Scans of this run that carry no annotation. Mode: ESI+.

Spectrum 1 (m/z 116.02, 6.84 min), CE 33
83.93 (100%)
86.90 (4%)
96.83 (12%)
97.92 (4%)
115.99 (76%)

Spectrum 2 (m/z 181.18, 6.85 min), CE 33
132.11 (4%)
132.98 (57%)
133.91 (100%)
134.92 (30%)
149.01 (14%)
161.93 (4%)
163.04 (21%)
163.95 (4%)

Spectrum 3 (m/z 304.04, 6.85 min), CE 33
199.01 (20%)
286.26 (23%)
286.98 (100%)

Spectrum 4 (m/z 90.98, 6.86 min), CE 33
71.99 (2%)
72.89 (3%)
90.94 (100%)

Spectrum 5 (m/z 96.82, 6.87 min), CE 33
78.86 (4%)
96.88 (100%)

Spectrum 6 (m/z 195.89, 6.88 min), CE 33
163.22 (31%)
163.98 (100%)
176.96 (6%)
177.91 (10%)
179.10 (4%)
181.66 (7%)

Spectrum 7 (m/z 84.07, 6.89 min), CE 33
84.02 (100%)

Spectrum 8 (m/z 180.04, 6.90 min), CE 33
123.12 (5%)
132.15 (23%)
132.97 (97%)
134.05 (98%)
134.99 (22%)
147.00 (10%)
147.95 (4%)
150.98 (11%)
152.09 (5%)
160.99 (13%)
162.07 (31%)
162.98 (100%)
180.03 (4%)

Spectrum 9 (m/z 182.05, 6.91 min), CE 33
133.00 (46%)
134.01 (100%)
134.95 (41%)
135.97 (5%)
148.94 (3%)
162.00 (4%)
163.11 (4%)
163.93 (12%)

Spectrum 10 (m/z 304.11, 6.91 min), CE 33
199.05 (15%)
286.75 (100%)

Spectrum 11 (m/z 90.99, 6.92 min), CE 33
72.74 (4%)
90.88 (100%)

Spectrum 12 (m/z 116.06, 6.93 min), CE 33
83.88 (100%)
86.90 (3%)
87.95 (3%)
96.91 (16%)
97.94 (4%)
115.85 (77%)

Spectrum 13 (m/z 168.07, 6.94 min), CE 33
83.87 (21%)
85.01 (7%)
120.98 (24%)
122.03 (18%)
122.95 (5%)
131.03 (3%)
134.86 (6%)
135.90 (3%)
138.87 (10%)
140.07 (18%)
148.97 (19%)
149.97 (100%)
151.03 (39%)
167.96 (4%)

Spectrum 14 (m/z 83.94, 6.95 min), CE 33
83.74 (100%)

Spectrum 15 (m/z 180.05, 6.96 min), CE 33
131.97 (13%)
132.98 (83%)
134.06 (100%)
135.04 (22%)
146.88 (5%)
150.89 (6%)
160.99 (11%)
161.96 (22%)
162.98 (86%)
180.14 (4%)

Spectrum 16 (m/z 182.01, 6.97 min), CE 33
132.93 (50%)
133.93 (100%)
135.01 (41%)
135.91 (6%)
161.85 (3%)
163.25 (7%)
163.94 (13%)

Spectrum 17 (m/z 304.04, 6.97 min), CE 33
199.13 (17%)
286.25 (14%)
286.93 (100%)

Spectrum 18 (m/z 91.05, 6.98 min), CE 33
61.93 (2%)
72.91 (6%)
90.99 (100%)

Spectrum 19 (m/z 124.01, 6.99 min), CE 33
67.81 (8%)
94.95 (4%)
106.08 (8%)
106.87 (100%)
123.98 (76%)

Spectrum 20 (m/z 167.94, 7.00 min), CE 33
83.98 (37%)
85.00 (7%)
120.98 (49%)
122.00 (19%)
123.11 (6%)
130.92 (5%)
131.88 (4%)
134.84 (7%)
138.89 (12%)
139.97 (23%)
149.14 (43%)
149.98 (100%)
151.00 (39%)

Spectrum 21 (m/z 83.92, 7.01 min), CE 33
83.77 (100%)

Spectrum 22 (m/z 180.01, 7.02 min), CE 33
123.09 (5%)
131.95 (15%)
133.02 (84%)
133.99 (77%)
135.06 (22%)
145.01 (4%)
146.95 (7%)
151.04 (10%)
152.03 (5%)
160.96 (15%)
162.05 (30%)
163.06 (100%)
180.04 (4%)

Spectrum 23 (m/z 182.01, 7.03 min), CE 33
133.03 (48%)
134.00 (100%)
135.04 (40%)
136.15 (4%)
163.14 (5%)
163.98 (16%)

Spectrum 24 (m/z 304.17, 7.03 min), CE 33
199.11 (18%)
286.09 (13%)
286.87 (100%)

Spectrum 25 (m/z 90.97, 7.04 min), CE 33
61.73 (4%)
72.94 (8%)
90.97 (100%)

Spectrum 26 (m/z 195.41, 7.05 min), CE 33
88.65 (3%)
132.98 (4%)
134.17 (7%)
135.06 (5%)
138.13 (3%)
139.08 (4%)
148.93 (7%)
150.25 (4%)
150.96 (5%)
153.08 (3%)
162.92 (100%)
163.96 (22%)
166.03 (4%)
167.10 (11%)
176.99 (52%)
177.98 (28%)
178.79 (7%)

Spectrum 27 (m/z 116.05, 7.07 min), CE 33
83.86 (100%)
86.83 (4%)
96.83 (19%)
98.00 (3%)
115.98 (80%)

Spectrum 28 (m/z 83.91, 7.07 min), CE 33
83.92 (100%)

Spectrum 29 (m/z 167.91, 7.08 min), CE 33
83.80 (43%)
84.98 (8%)
120.94 (50%)
121.97 (23%)
123.07 (5%)
125.05 (3%)
130.03 (4%)
131.06 (4%)
134.83 (4%)
138.91 (14%)
140.04 (22%)
148.99 (45%)
149.93 (100%)
150.96 (41%)
168.08 (3%)

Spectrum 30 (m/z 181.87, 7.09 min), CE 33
132.88 (48%)
133.96 (100%)
134.97 (40%)
135.97 (4%)
162.01 (3%)
162.92 (5%)
163.80 (19%)

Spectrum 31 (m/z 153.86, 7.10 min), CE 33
106.90 (6%)
108.90 (5%)
125.01 (7%)
126.02 (3%)
135.01 (32%)
135.85 (100%)
136.96 (5%)
153.98 (3%)

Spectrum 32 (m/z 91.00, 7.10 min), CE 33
61.91 (3%)
72.93 (8%)
90.97 (100%)

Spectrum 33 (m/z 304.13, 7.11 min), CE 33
199.14 (17%)
286.83 (100%)

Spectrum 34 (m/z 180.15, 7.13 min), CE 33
131.97 (8%)
132.94 (71%)
134.02 (100%)
134.99 (23%)
150.98 (4%)
160.90 (10%)
161.93 (15%)
162.93 (73%)

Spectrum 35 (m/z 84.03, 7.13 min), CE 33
83.90 (100%)

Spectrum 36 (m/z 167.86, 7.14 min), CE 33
83.95 (44%)
85.02 (7%)
106.97 (4%)
109.05 (3%)
121.00 (72%)
122.00 (21%)
123.04 (10%)
131.00 (5%)
134.91 (3%)
139.01 (21%)
140.05 (29%)
148.97 (51%)
150.00 (100%)
151.07 (45%)
168.00 (5%)

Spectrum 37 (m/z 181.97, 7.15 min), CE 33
133.05 (51%)
134.07 (100%)
135.03 (38%)
136.07 (5%)
161.99 (3%)
163.26 (9%)
163.93 (29%)

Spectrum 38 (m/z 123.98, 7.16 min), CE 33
67.90 (8%)
94.84 (4%)
105.95 (6%)
106.94 (100%)
123.93 (75%)

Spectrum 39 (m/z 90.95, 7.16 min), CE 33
72.97 (7%)
73.96 (2%)
90.82 (100%)

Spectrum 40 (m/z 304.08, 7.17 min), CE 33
199.08 (17%)
285.36 (3%)
286.82 (100%)

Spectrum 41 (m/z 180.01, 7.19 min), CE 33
122.87 (6%)
131.87 (13%)
132.93 (77%)
133.96 (79%)
135.00 (20%)
147.07 (4%)
150.99 (8%)
152.11 (4%)
160.92 (18%)
161.90 (23%)
162.94 (100%)
180.16 (4%)

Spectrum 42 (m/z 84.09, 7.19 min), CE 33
83.92 (100%)

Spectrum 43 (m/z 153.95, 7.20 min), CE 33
106.85 (5%)
108.98 (3%)
124.96 (6%)
135.16 (29%)
135.78 (100%)
137.05 (4%)
153.85 (5%)

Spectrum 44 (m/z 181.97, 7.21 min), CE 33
133.06 (55%)
133.96 (100%)
135.02 (40%)
136.02 (5%)
162.06 (4%)
163.28 (8%)
163.94 (28%)

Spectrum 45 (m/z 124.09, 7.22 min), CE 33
67.97 (8%)
106.89 (100%)
123.90 (69%)

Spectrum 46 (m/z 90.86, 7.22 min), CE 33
72.97 (5%)
90.82 (100%)

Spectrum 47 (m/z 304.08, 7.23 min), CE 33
199.15 (18%)
285.56 (3%)
286.85 (100%)

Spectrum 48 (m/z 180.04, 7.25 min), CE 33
122.98 (5%)
131.97 (10%)
132.98 (85%)
133.93 (88%)
135.07 (25%)
151.09 (8%)
152.03 (4%)
160.89 (16%)
161.83 (22%)
162.99 (100%)
180.09 (5%)

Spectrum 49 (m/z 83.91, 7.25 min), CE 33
83.95 (100%)

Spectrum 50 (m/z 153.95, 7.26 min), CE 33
106.96 (3%)
125.03 (4%)
134.86 (14%)
135.73 (100%)

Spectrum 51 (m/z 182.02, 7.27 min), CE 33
133.07 (47%)
134.03 (100%)
135.02 (35%)
136.08 (5%)
161.90 (3%)
163.16 (7%)
163.95 (27%)

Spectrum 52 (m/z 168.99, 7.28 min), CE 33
84.93 (4%)
121.90 (8%)
122.98 (7%)
139.93 (12%)
140.97 (100%)
149.86 (26%)
151.01 (55%)
151.96 (15%)

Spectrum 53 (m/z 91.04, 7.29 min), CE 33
61.90 (2%)
73.07 (8%)
90.87 (100%)

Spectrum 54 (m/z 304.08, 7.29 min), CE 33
199.10 (17%)
285.53 (5%)
286.89 (100%)

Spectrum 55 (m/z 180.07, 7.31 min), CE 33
123.02 (4%)
132.06 (13%)
133.06 (80%)
134.04 (100%)
135.00 (24%)
151.09 (8%)
160.93 (13%)
162.04 (28%)
163.05 (95%)
180.08 (4%)

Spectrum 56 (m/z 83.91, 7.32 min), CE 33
82.95 (1%)
83.95 (100%)

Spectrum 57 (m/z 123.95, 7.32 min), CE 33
67.87 (8%)
94.84 (3%)
106.85 (100%)
123.88 (75%)

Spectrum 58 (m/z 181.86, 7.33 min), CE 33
133.07 (55%)
134.08 (100%)
135.04 (39%)
135.98 (5%)
162.06 (3%)
163.07 (6%)
163.96 (17%)

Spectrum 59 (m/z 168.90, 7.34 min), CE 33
84.87 (5%)
121.93 (8%)
122.89 (7%)
140.20 (14%)
141.04 (100%)
149.90 (27%)
150.93 (57%)
152.06 (13%)

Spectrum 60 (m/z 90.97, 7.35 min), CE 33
72.98 (12%)
90.89 (100%)

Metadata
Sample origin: Nicotiana tabacum
Sample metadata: method: LC-MS positive ion mode, Thermo LTQ; material: leaf; strain: White Burley
Dataset: M-CMV infected Nicotiana tabacum
